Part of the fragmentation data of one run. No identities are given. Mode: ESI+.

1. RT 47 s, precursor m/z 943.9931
strong (>30%): 188.0676 441.7823 443.4427 486.0909 608.6404 715.1537 716.9410 943.9904
medium (5-30%): 610.6873 735.9670 740.7313 779.2936 851.9282 882.7336

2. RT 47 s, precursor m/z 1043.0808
strong (>30%): 122.0821
medium (5-30%): 104.0722 116.1050 123.0846 239.0969 284.1180 543.0041 656.3627 694.9901 711.9888 736.3068 826.2920 1000.7763 1039.9448

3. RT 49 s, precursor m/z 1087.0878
strong (>30%): 166.0874 337.1139 565.9493 922.0182 923.0139 942.2232
medium (5-30%): 189.0613 317.9331 331.9690 566.9335 703.7169 761.8780 789.9791 944.0120

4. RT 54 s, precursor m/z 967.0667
strong (>30%): 922.0146
medium (5-30%): 229.9186 234.9313 244.0122 259.9909 452.9365 751.4655 789.9972 809.4688 844.8458 861.1487 882.5672 923.0229 923.3220

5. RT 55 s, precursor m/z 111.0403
strong (>30%): 87.0029 97.0304 99.0160 100.0337

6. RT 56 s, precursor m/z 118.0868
strong (>30%): 118.0865
medium (5-30%): 102.0559

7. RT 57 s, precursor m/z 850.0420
strong (>30%): 471.9566 564.9701 677.9630 693.3603 704.0535 808.0036 809.9948 835.0801 850.0427
medium (5-30%): 267.0190 366.9835 533.7231 554.7163 636.4339

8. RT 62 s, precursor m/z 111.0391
strong (>30%): 88.0190 96.0110 99.0223 105.0153

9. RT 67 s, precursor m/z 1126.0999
strong (>30%): 79.0024 188.0693 205.0953 754.3732 921.9993 922.1630 1073.9672
medium (5-30%): 205.1276 206.1010 251.1028 508.0234 790.0125 856.5583 936.7812

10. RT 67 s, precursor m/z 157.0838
strong (>30%): 157.0845
medium (5-30%): 92.6420 102.9678 115.9593 117.7429

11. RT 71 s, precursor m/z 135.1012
strong (>30%): 77.0603 88.0414 116.9654 117.0902 135.0989

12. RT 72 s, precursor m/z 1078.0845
strong (>30%): 157.0844 412.9734
medium (5-30%): 158.0900 418.0061 485.1795 651.1931 792.3444 810.3406 859.7906 875.4716 916.9694 1035.5546 1054.0281 1059.2623

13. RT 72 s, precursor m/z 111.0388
strong (>30%): 96.0090 97.0260 100.0338 111.0419
medium (5-30%): 106.8814

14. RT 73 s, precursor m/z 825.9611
strong (>30%): 199.8857 249.0563 261.8985 261.9275 268.8708 358.8907 480.9501 619.5320 694.9530 741.0178 785.0532 787.8908 798.3038 825.9674

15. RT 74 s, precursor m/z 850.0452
strong (>30%): 266.9283 379.0158 411.3510 433.7464 453.0172 546.9904 583.3615 622.9310 675.9669 681.0623 740.0224 744.5014 805.8311 807.9969

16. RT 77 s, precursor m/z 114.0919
strong (>30%): 114.0897
medium (5-30%): 98.8285

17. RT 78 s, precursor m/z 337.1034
strong (>30%): 93.0710 129.1027 155.0801 205.0905 295.0916 337.1053
medium (5-30%): 120.9898 265.9482 292.0398 311.9390

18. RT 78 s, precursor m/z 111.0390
strong (>30%): 79.0148 87.0049 96.0090 97.0283 99.0135 102.0319 107.0068
medium (5-30%): 101.9395 105.0152

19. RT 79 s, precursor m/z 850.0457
strong (>30%): 676.0026 687.1451 807.9928
medium (5-30%): 228.9069 251.0712 337.0368 406.9516 518.8427 543.9489 620.1798 624.8123 808.1175 809.0090 822.0051

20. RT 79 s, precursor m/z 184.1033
strong (>30%): 84.9575 97.9706 98.9714 100.0774 112.9520 123.0451 131.9767 132.9757 141.9635 155.0752 159.9686 159.9929 161.9754 179.1279

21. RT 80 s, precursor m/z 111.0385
strong (>30%): 80.0128 87.0054 87.9499 90.9506 96.0096 97.0265 99.0163 100.0317

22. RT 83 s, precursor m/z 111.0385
strong (>30%): 74.9699 87.0016 88.0263 96.0069 97.0325 99.0123 105.0151

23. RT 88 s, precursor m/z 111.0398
strong (>30%): 87.0023 88.0256 93.0461 99.0123 111.0376
medium (5-30%): 97.0265 99.1212

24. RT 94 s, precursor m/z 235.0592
strong (>30%): 97.0637 177.1301 181.0460 181.0995 188.0974 190.1697 201.1129 201.1467 210.9566 217.1075 235.0571
medium (5-30%): 127.1136 191.1111 218.9568

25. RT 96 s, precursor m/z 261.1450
strong (>30%): 102.0539 105.0376 115.0320 130.0757 132.1054 159.0914 185.1102 198.1160 217.1748 225.0404 242.8830 245.0939 261.1410
medium (5-30%): 247.8090

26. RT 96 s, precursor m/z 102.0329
strong (>30%): 79.0218 88.5232 97.0278 99.5286
medium (5-30%): 98.6250

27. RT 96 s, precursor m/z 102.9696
strong (>30%): 88.0237 95.1034 100.0357

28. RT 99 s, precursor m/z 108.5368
strong (>30%): 87.0054 98.5110
medium (5-30%): 87.1223 90.9468 97.5147 98.4592 98.6744 100.2028

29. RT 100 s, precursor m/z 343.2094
strong (>30%): 163.0765 183.0996
medium (5-30%): 114.0892 136.0744 165.0766 184.1009 218.9272 295.2108 296.0106 298.1212 301.0562 302.0193 326.0870 327.2835

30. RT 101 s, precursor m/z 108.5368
strong (>30%): 76.9991 87.0035 88.0207 89.9617 96.0089 97.9293 99.0380

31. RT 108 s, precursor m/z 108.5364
strong (>30%): 87.0035 90.9468 95.0123 98.0120

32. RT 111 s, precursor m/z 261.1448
strong (>30%): 132.1045 261.1414
medium (5-30%): 103.0605 115.0832 143.1086 164.1203 198.1132 198.9760 203.0543 209.1098 227.1747 235.0806 244.0804 245.0897

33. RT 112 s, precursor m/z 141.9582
strong (>30%): 111.0417 125.0933 132.9917

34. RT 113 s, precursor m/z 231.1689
strong (>30%): 130.9979 132.0980 231.1672
medium (5-30%): 86.1139 99.0856 196.1344 215.0533

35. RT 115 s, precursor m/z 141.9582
strong (>30%): 95.0860 98.0691 106.9431 113.0915 123.0893 125.0089 125.0956

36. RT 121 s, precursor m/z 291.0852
strong (>30%): 110.0719 111.0878 132.0648 139.0381 139.0542 160.0587 181.0487 188.0720 205.0954 247.1273 249.0059 251.9949 282.0405 291.0894

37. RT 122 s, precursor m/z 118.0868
strong (>30%): 118.0848
medium (5-30%): 116.9675 117.0578 117.9802

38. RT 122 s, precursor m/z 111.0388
strong (>30%): 87.0031 88.0208 96.0070
medium (5-30%): 92.0802 99.0143

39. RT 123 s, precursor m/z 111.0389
strong (>30%): 87.0109 88.0021 88.0217 96.0089 97.0284 99.0155 108.0498

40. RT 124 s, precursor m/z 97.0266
strong (>30%): 97.0069
medium (5-30%): 97.0402

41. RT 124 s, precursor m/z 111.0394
strong (>30%): 74.9734 87.0026 88.0227 96.0031 97.9313 99.0138

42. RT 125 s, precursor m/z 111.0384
strong (>30%): 87.0036 99.0127 100.9065
medium (5-30%): 99.1074 100.0974

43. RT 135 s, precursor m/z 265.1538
strong (>30%): 109.1000 116.0791 123.0517 141.0917 146.0797 161.0961 166.0864 166.1102 179.1066 210.0826 215.0969 225.1120 230.1568 249.1188

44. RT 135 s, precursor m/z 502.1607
strong (>30%): 138.0628 181.0888 199.0713 273.1115 285.1069 303.1372 317.0896 342.1103 361.0062 407.9186 479.8081 486.1429 496.9098 502.1574

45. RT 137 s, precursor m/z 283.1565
strong (>30%): 110.0698 113.0936 151.0736 161.0558 167.1032 177.9830 183.0846 187.0763 205.1218 209.0926 219.0303 219.1569 242.0473 266.9151

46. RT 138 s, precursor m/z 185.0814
strong (>30%): 75.0458 76.9626 114.9703 127.0420 141.0895 151.0419 151.0737 153.0534 154.0578 167.1072 168.0967 169.0840 170.0509 185.0785

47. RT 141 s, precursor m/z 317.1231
strong (>30%): 111.0690 119.0841 167.0732 181.0869 182.0559 194.0638 197.0791 204.0783 209.0800 219.1010 227.0921 228.1106 263.0933 281.1011

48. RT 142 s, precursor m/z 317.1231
strong (>30%): 106.0342 113.0576 149.0620 153.0555 173.0738 182.0597 190.1230 194.0621 197.0795 225.0791 227.0909 281.1027 296.0894 312.1320

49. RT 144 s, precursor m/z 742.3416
strong (>30%): 173.0215 202.0839 227.1059 270.1368 293.1245 319.1746 347.1589 539.0916 613.3029 636.7650 639.4515 659.7582 688.0939 742.3359

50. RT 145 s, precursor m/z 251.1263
strong (>30%): 251.1282
medium (5-30%): 121.0351 151.0370 162.9434 173.0818 195.0780 204.9909 214.9193 217.1018 217.1281 227.0670 235.0625 235.0899 242.0567

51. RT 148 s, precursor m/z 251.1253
strong (>30%): 140.0688 155.0751 155.1024 182.9851 184.0731 186.9241 202.0047 208.0676 213.0145 217.1065 232.9397 233.0095 234.0363 235.1206

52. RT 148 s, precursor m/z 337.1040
strong (>30%): 86.0973 117.0664 129.0529 131.0866 139.0519 172.1049 229.0122 246.8961 291.1707 298.0666 305.1508 320.3049 321.0810 337.1020

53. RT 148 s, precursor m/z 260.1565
strong (>30%): 151.1123 243.1342
medium (5-30%): 105.0661 116.0727 132.1051 144.1089 169.0852 183.1357 187.0736 189.1239 197.1305 225.1419 230.0603 243.1961

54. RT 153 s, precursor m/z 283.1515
strong (>30%): 109.0647 252.0918 283.1529
medium (5-30%): 98.1045 121.0641 125.0889 149.1348 151.0369 194.2014 251.0868 259.0204 265.1155 267.1391 280.1740

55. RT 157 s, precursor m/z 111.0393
strong (>30%): 87.0060 97.0324 99.0140 100.8506 101.9676
medium (5-30%): 98.8562

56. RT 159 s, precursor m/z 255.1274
strong (>30%): 120.0830 127.0745 195.0995 196.1055 222.1096 239.1486 243.0225
medium (5-30%): 129.1003 163.1108 169.0800 195.1250 199.0993 255.1287

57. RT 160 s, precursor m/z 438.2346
strong (>30%): 133.0444 163.0778 186.0960 191.0699 200.1104 207.0852 240.1366 265.1447 312.0863 339.0506 401.2768 421.1002 436.2129 438.2353

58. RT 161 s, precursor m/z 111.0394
strong (>30%): 74.9769 78.0002 96.0090 97.0285 99.0143

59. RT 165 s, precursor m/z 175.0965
strong (>30%): 102.8770 111.0811 139.0769 157.0835 175.0995
medium (5-30%): 129.0688 141.0847 156.1067 157.9701

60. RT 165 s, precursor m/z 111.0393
strong (>30%): 83.0861 87.0035 88.0227 99.0143 100.0317 108.0168

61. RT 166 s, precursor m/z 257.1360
strong (>30%): 257.1366
medium (5-30%): 97.0695 109.1021 117.0514 164.0719 193.1170 199.0909 203.0741 219.0185 223.1299 238.1016 239.1457 239.8994 240.2321

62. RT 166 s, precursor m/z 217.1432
strong (>30%): 97.1009 107.0808 111.0417 135.0768 143.1012 153.0912 155.0108 155.0776 165.1354 173.0841 174.0716 183.0980 199.0894 217.1437

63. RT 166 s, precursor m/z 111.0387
strong (>30%): 79.0165 87.0017 91.0245 99.0163
medium (5-30%): 96.0050

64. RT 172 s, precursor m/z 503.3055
strong (>30%): 89.0608 89.0758 134.0898 162.1044 175.1250 178.1130 207.1310 229.0934 239.1303 249.1628 267.1561 309.1923 382.8099 424.1121

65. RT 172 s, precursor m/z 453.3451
strong (>30%): 127.0822 132.9894 140.0500 155.0686 165.0639 166.0923 181.0513 182.0618 239.1334 359.1541 433.2287 437.3403 451.2390 453.3462

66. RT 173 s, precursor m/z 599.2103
strong (>30%): 144.0398 151.0467 205.0528 206.0596 219.0951 221.0799 249.1132 275.1095 283.1635 324.1482 331.9432 409.1040 589.5762 599.2081

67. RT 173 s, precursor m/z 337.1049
strong (>30%): 105.0708 120.0822 154.0742 171.1102 173.0059 193.1198 216.9904 235.0654 237.2283 245.1127 287.1515 317.0543 321.0953 337.1089

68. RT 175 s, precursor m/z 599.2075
strong (>30%): 163.0804 187.0736 199.0826 205.0442 221.0148 221.0828 280.1541 387.1804 569.1310 599.2117
medium (5-30%): 106.0486 120.0862 308.0957 405.1810

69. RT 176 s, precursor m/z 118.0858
strong (>30%): 118.0857
medium (5-30%): 99.0460

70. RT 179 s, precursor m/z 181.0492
strong (>30%): 83.9946 141.9578 181.0463
medium (5-30%): 99.0104 124.0793 139.0754 140.0806 159.9678 165.0563 171.0686

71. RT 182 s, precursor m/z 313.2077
strong (>30%): 83.0498 89.0616 95.0452 131.8365 139.0495 167.0698 208.1479 210.1258 221.1389 243.1460 250.1050 270.0616 294.2043 296.1844

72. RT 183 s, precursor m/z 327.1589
strong (>30%): 90.0616 133.0659 137.0632 163.0739 164.0795 167.1057 193.1584 229.0451 296.1270 309.1096 310.1262 325.2010 327.1553
medium (5-30%): 225.1149

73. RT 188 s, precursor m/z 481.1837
strong (>30%): 102.0479 137.0591 151.0394 165.0704 167.0714 199.0994 265.0827 285.1117 297.1072 315.1210 384.1140 388.1179 433.1568 465.2860

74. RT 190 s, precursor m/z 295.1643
strong (>30%): 295.1657
medium (5-30%): 95.0491 125.0999 132.0625 139.0493 153.1206 161.0660 170.0974 176.9977 177.0665 188.0754 219.0125 245.0938 273.1772

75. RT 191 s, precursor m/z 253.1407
strong (>30%): 253.1398
medium (5-30%): 93.0691 137.0874 148.0831 150.1002 157.0619 211.0922 218.1162 219.1067 222.0148 237.0567 237.1249 245.0721 250.7971

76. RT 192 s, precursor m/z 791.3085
strong (>30%): 603.2029 604.2054 605.2079
medium (5-30%): 193.1667 206.0880 211.1904 233.0815 315.0820 355.2166 602.1780 605.2968 606.1970 641.2118 766.3882

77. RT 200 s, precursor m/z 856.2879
strong (>30%): 89.1246 181.0495 182.0638 185.0777 199.0631 209.0810 225.1149 322.1504 325.0880 325.1258 341.0447 343.1007 347.0106 527.1909

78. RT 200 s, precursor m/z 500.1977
strong (>30%): 122.0394 129.1049 181.0620 193.1280 210.0941 214.9424 239.1057 267.0676 267.1326 295.0915 331.0635 337.1206 353.1253 427.0114

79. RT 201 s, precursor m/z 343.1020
strong (>30%): 81.0707 99.0479 103.1069 104.0944 137.0603 155.0751 163.0774 167.1494 183.0980 212.1304 265.1478 289.1794 325.0848 327.2585

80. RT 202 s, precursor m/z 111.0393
strong (>30%): 90.5245 96.0089 98.5111 99.0133 99.5285 100.0337 107.5194 108.5339
weak (<5%): 87.6221

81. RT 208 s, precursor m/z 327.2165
strong (>30%): 99.0460 110.0761 125.0555 149.1019 159.1115 197.1379 230.1598 267.0612 267.2010 291.1877 293.1823 293.2164 309.1644 325.1639

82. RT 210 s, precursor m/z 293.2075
strong (>30%): 109.0648 119.0819 121.1144 123.0804 131.0821 132.0626 149.0985 160.0583 202.1065 211.1212 222.1275 229.1175 257.1937 261.0947

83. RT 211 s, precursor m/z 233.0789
strong (>30%): 173.0816 187.8847 188.1405 197.1100 199.1330 201.0706 210.1258 215.1232 217.1133 218.1398 220.0937 233.0806
medium (5-30%): 216.9113 220.7991

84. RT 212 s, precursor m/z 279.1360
strong (>30%): 133.1041 140.0523 161.0986 167.0672 169.1498 189.1293 191.1056 217.1046 237.1057 243.1465 252.1053 259.0844 261.1364 262.0752

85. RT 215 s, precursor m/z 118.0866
strong (>30%): 118.0861
medium (5-30%): 82.0114

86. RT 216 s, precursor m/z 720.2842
strong (>30%): 152.0819 179.0721 181.0490 199.0612 343.1093 393.1589 403.1268 655.2341 673.2522 698.8779
medium (5-30%): 182.0495 191.0644 262.0656 331.1494

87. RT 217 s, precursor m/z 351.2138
strong (>30%): 349.2041 351.2126
medium (5-30%): 109.0689 128.0859 133.0834 150.0637 153.0961 184.0893 220.0849 233.1643 269.2194 293.1857 332.1895 344.2057

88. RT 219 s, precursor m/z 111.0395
strong (>30%): 79.0157 87.0036 88.0226 97.0292 99.0122 105.0234 106.0343 111.0355
medium (5-30%): 104.9704

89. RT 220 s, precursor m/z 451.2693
strong (>30%): 119.0493 119.1166 155.0999 181.0541 185.1373 209.1156 237.1027 310.0739 367.2692 417.2136 433.2453 435.2337 449.2072 451.2644

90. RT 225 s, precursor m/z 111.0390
strong (>30%): 87.0043 88.0040 88.0240 97.0275 98.0061 99.0111 100.0326 102.0339
medium (5-30%): 96.0089

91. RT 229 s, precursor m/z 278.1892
strong (>30%): 109.0647 154.0174 155.0627 189.1129 218.1104 227.1298 237.0873 258.1349 261.1235

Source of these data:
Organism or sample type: Homo sapiens
Acquired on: maXis
Treatment: personal products resumed
Material: skin swab, Foot
Clinical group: healthy
Method: C18 positive ESI, maXis Q-TOF
Time: week 9
Data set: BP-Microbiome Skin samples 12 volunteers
